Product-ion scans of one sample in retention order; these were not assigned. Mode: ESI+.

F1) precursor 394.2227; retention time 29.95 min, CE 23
```
56.4767 (82)
66.4791 (73)
66.6838 (100)
68.1527 (86)
73.3064 (90)
91.1423 (85)
322.8833 (79)
356.2376 (85)
```

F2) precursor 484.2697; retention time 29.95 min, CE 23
```
78.9020 (35)
89.9274 (26)
105.9205 (30)
181.1818 (30)
187.0523 (30)
227.1585 (27)
264.7971 (34)
318.6783 (32)
484.2744 (100)
```

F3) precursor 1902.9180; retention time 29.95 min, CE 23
```
158.2696 (74)
190.5706 (85)
335.8163 (97)
346.5982 (89)
467.6254 (88)
561.9529 (100)
572.5084 (90)
964.1436 (100)
1262.3191 (94)
1348.9761 (96)
```

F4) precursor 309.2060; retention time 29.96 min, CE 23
```
64.8951 (85)
152.8136 (76)
152.9343 (100)
177.9330 (64)
202.8635 (69)
222.1234 (73)
```

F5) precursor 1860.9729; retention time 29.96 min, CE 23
```
166.3064 (100)
178.9620 (81)
215.7929 (71)
328.5223 (76)
334.3910 (73)
416.5988 (80)
462.9246 (75)
619.4966 (86)
738.2410 (80)
818.5259 (78)
946.3611 (88)
1248.7258 (81)
1837.0315 (90)
```

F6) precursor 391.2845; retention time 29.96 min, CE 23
```
54.8965 (60)
70.9608 (64)
202.0656 (100)
237.9628 (53)
263.7862 (52)
267.9428 (60)
271.7399 (50)
321.2601 (52)
```

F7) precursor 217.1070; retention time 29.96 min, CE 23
```
110.9754 (18)
113.8441 (18)
127.1579 (20)
155.0703 (25)
217.1082 (100)
```

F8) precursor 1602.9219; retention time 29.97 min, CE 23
```
170.0887 (74)
222.8046 (84)
311.9217 (83)
908.5095 (81)
1564.8639 (100)
```

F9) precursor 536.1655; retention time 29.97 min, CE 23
```
152.8746 (28)
246.7428 (30)
260.3001 (30)
281.0511 (29)
292.8857 (28)
299.0621 (100)
328.9927 (31)
415.0362 (51)
432.4089 (31)
503.1072 (41)
```

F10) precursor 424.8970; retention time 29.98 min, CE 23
```
50.9058 (76)
110.1454 (73)
133.9322 (100)
138.1844 (78)
154.1765 (74)
```

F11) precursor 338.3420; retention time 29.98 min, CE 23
```
77.9817 (31)
78.0838 (30)
88.9786 (32)
123.0989 (29)
213.9236 (34)
222.8393 (31)
280.7600 (31)
338.3420 (100)
```

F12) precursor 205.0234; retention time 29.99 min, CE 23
```
64.9502 (10)
65.9075 (11)
65.9098 (9)
88.9781 (14)
131.0930 (10)
137.0281 (10)
149.1295 (9)
202.0653 (16)
205.0228 (100)
```

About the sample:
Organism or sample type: Homo sapiens
Instrument: Thermo Orbitrap Exploris 240
Treatment: mock infection
Time: 48 hours post infection
Material: cultured fibroblast cells
Strain: HFF-hTERT fibroblasts
Sample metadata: infection status: Uninfected; chromatography: Reversed phase; Phenomenex Kinetex C18 (100 x 2.1mm,2.6um)
Project: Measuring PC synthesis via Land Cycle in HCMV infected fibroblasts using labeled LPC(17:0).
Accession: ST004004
